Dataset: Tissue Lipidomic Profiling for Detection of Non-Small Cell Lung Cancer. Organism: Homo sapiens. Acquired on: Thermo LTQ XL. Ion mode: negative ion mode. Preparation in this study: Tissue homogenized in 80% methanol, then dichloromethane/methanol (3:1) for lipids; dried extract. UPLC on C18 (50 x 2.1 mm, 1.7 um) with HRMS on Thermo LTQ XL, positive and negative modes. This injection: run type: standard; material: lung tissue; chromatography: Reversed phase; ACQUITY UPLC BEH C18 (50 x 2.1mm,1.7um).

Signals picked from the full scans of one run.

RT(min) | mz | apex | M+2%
7.03 | 168.055 | 1.2e4 | -
7.05 | 187.133 | 1.8e4 | -
7.05 | 172.940 | 1.5e4 | -
7.07 | 179.034 | 1.8e4 | -
7.07 | 266.951 | 1.3e4 | -
7.07 | 722.513 | 1.3e4 | -
7.07 | 149.987 | 1.3e4 | -
7.09 | 198.040 | 1.8e4 | -
7.09 | 136.890 | 1.6e4 | -
7.11 | 786.528 | 1.9e4 | -
7.11 | 221.154 | 1.9e4 | -
7.11 | 150.029 | 1.6e4 | -
7.11 | 574.322 | 1.5e4 | -
7.11 | 199.025 | 1.4e4 | -
7.11 | 221.081 | 1.4e4 | -
7.11 | 238.931 | 1.2e4 | -
7.11 | 161.977 | 1.1e4 | -
7.13 | 243.159 | 2.0e4 | -
7.13 | 132.922 | 1.6e4 | -
7.13 | 112.981 | 1.4e4 | -
7.13 | 207.004 | 1.2e4 | -
7.15 | 124.039 | 1.6e4 | -
7.15 | 141.090 | 1.5e4 | -
7.15 | 158.892 | 1.4e4 | -
7.15 | 230.020 | 1.4e4 | -
7.15 | 211.133 | 1.4e4 | -
7.15 | 115.029 | 1.1e4 | -
7.17 | 724.500 | 2.1e4 | -
7.17 | 173.830 | 2.0e4 | -
7.17 | 222.027 | 1.6e4 | -
7.17 | 213.024 | 1.2e4 | -
7.17 | 161.884 | 9.8e3 | -
7.19 | 247.035 | 1.3e4 | -
7.19 | 127.997 | 1.1e4 | -
7.21 | 143.035 | 2.3e4 | -
7.21 | 122.031 | 2.0e4 | -
7.21 | 328.976 | 1.7e4 | -
7.21 | 311.201 | 1.7e4 | -
7.21 | 191.020 | 1.4e4 | -
7.21 | 219.983 | 1.3e4 | -
7.21 | 253.144 | 1.2e4 | -
7.21 | 138.054 | 1.1e4 | -
7.21 | 243.196 | 1.1e4 | -
7.21 | 154.024 | 1.0e4 | -
7.23 | 184.050 | 2.4e4 | -
7.23 | 154.040 | 1.9e4 | -
7.23 | 250.144 | 1.4e4 | -
7.23 | 240.999 | 1.3e4 | -
7.23 | 224.998 | 1.2e4 | -
7.23 | 166.040 | 1.1e4 | -
7.23 | 112.039 | 1.1e4 | -
7.23 | 223.097 | 9.7e3 | -
7.25 | 810.528 | 2.3e4 | -
7.25 | 195.101 | 1.2e4 | -
7.25 | 139.075 | 1.2e4 | -
7.25 | 205.122 | 1.2e4 | -
7.25 | 200.128 | 1.1e4 | -
7.25 | 220.876 | 1.1e4 | -
7.27 | 117.027 | 1.3e4 | -
7.27 | 263.165 | 1.2e4 | -
7.27 | 440.911 | 1.1e4 | -
7.29 | 217.047 | 1.7e4 | -
7.29 | 257.958 | 1.4e4 | -
7.29 | 280.982 | 1.2e4 | -
7.29 | 308.983 | 1.1e4 | -
7.29 | 812.543 | 9.7e3 | -
7.31 | 179.020 | 1.7e4 | -
7.31 | 147.055 | 1.2e4 | -
7.31 | 213.148 | 8.7e3 | -
7.32 | 695.466 | 1.3e4 | -
7.32 | 210.077 | 1.2e4 | -
7.34 | 334.939 | 1.3e4 | -
7.34 | 381.279 | 9.3e3 | -
7.36 | 225.149 | 1.2e4 | -
7.39 | 149.987 | 1.2e4 | -
7.39 | 221.081 | 1.2e4 | -
7.39 | 216.879 | 1.1e4 | -
7.41 | 186.013 | 2.0e4 | -
7.41 | 325.217 | 1.5e4 | -
7.41 | 204.992 | 1.4e4 | -
7.41 | 471.982 | 1.4e4 | -
7.41 | 280.938 | 1.3e4 | -
7.41 | 452.922 | 1.3e4 | -
7.41 | 493.241 | 1.3e4 | -
7.41 | 241.144 | 1.2e4 | -
7.42 | 184.888 | 1.6e4 | -
7.42 | 250.144 | 1.5e4 | -
7.42 | 309.207 | 1.4e4 | -
7.42 | 255.821 | 1.4e4 | -
7.42 | 240.999 | 1.3e4 | -
7.42 | 275.039 | 1.3e4 | -
7.42 | 138.029 | 1.3e4 | -
7.42 | 191.020 | 1.3e4 | -
7.42 | 207.004 | 1.1e4 | -
7.42 | 392.929 | 1.1e4 | -
7.42 | 243.179 | 9.7e3 | -
7.44 | 219.015 | 1.5e4 | -
7.44 | 407.168 | 1.2e4 | -
7.44 | 423.326 | 1.2e4 | -
7.44 | 223.036 | 1.1e4 | -
7.44 | 233.102 | 1.1e4 | -
7.46 | 189.029 | 1.8e4 | -
7.46 | 166.050 | 1.3e4 | -
7.48 | 153.054 | 1.9e4 | -
7.48 | 177.054 | 1.3e4 | -
7.48 | 308.098 | 1.2e4 | -
7.48 | 188.100 | 1.2e4 | -
7.48 | 137.038 | 1.1e4 | -
7.48 | 178.050 | 1.0e4 | -
7.50 | 112.981 | 2.1e4 | -
7.50 | 172.940 | 1.6e4 | -
7.50 | 192.889 | 1.2e4 | -
7.50 | 289.055 | 1.2e4 | -
7.54 | 149.045 | 1.8e4 | -
7.54 | 674.484 | 1.7e4 | -
7.54 | 219.051 | 1.4e4 | -
7.54 | 147.030 | 1.3e4 | -
7.54 | 140.010 | 1.3e4 | -
7.54 | 778.560 | 1.1e4 | -
7.54 | 162.066 | 8.4e3 | -
7.56 | 125.898 | 2.1e4 | -
7.56 | 102.008 | 1.9e4 | -
7.56 | 112.988 | 1.7e4 | -
7.56 | 582.509 | 1.5e4 | -
7.56 | 136.002 | 1.4e4 | -
7.56 | 211.061 | 1.4e4 | -
7.56 | 168.055 | 1.3e4 | -
7.56 | 218.970 | 1.3e4 | -
7.56 | 208.061 | 1.2e4 | -
7.56 | 263.165 | 1.1e4 | -
7.56 | 216.004 | 1.0e4 | -
7.58 | 211.097 | 2.0e4 | -
7.58 | 183.003 | 1.7e4 | -
7.58 | 186.066 | 1.7e4 | -
7.58 | 126.029 | 1.6e4 | -
7.58 | 298.957 | 1.5e4 | -
7.58 | 700.501 | 1.3e4 | -
7.58 | 212.881 | 1.1e4 | -
7.60 | 131.035 | 2.0e4 | -
7.60 | 161.977 | 1.6e4 | -
7.60 | 223.097 | 1.2e4 | -
7.60 | 220.978 | 1.1e4 | -
7.60 | 217.864 | 1.0e4 | -
7.62 | 249.149 | 1.5e4 | -
7.62 | 168.029 | 1.2e4 | -
7.62 | 151.050 | 1.2e4 | -
7.64 | 187.133 | 1.4e4 | -
7.64 | 156.065 | 1.3e4 | -
7.64 | 176.034 | 1.2e4 | -
7.64 | 440.911 | 1.2e4 | -
7.66 | 217.026 | 1.8e4 | -
7.66 | 201.076 | 1.6e4 | -
7.66 | 114.018 | 1.3e4 | -
7.66 | 267.196 | 1.1e4 | -
7.68 | 225.112 | 1.8e4 | -
7.68 | 252.016 | 1.6e4 | -
7.68 | 114.988 | 1.5e4 | -
7.68 | 161.023 | 1.4e4 | -
7.70 | 150.055 | 1.2e4 | -
7.70 | 160.039 | 1.1e4 | -
7.70 | 137.038 | 9.9e3 | -
7.72 | 200.128 | 1.1e4 | -
7.72 | 146.897 | 1.1e4 | -
7.74 | 209.081 | 1.5e4 | -
7.74 | 223.061 | 9.3e3 | -
7.76 | 226.036 | 2.1e4 | -
7.76 | 164.894 | 1.6e4 | -
7.76 | 149.982 | 1.5e4 | -
7.76 | 177.091 | 1.2e4 | -
7.76 | 266.951 | 1.2e4 | -
7.76 | 213.076 | 1.1e4 | -
7.76 | 813.471 | 1.1e4 | -
7.78 | 193.050 | 1.4e4 | -
7.78 | 311.201 | 1.4e4 | -
7.78 | 231.983 | 1.4e4 | -
7.78 | 257.211 | 1.4e4 | -
7.78 | 191.034 | 1.2e4 | -
7.78 | 197.851 | 1.1e4 | -
7.80 | 201.041 | 1.8e4 | -
7.80 | 471.982 | 1.4e4 | -
7.82 | 199.025 | 1.7e4 | -
7.82 | 250.144 | 1.7e4 | -
7.82 | 193.035 | 1.5e4 | -
7.82 | 219.983 | 1.4e4 | -
7.82 | 250.964 | 1.3e4 | -
7.82 | 383.316 | 1.2e4 | -
7.82 | 112.039 | 1.1e4 | -
7.82 | 308.098 | 1.0e4 | -
7.82 | 181.975 | 8.2e3 | -
7.84 | 257.175 | 1.4e4 | -
7.84 | 124.039 | 1.3e4 | -
7.84 | 157.039 | 1.1e4 | -
7.84 | 168.019 | 1.0e4 | -
7.86 | 289.055 | 1.5e4 | -
7.86 | 218.970 | 1.5e4 | -
7.86 | 392.929 | 1.4e4 | -
7.86 | 223.036 | 1.3e4 | -
7.86 | 243.015 | 1.2e4 | -
7.88 | 790.550 | 2.4e4 | -
7.88 | 520.909 | 1.6e4 | -
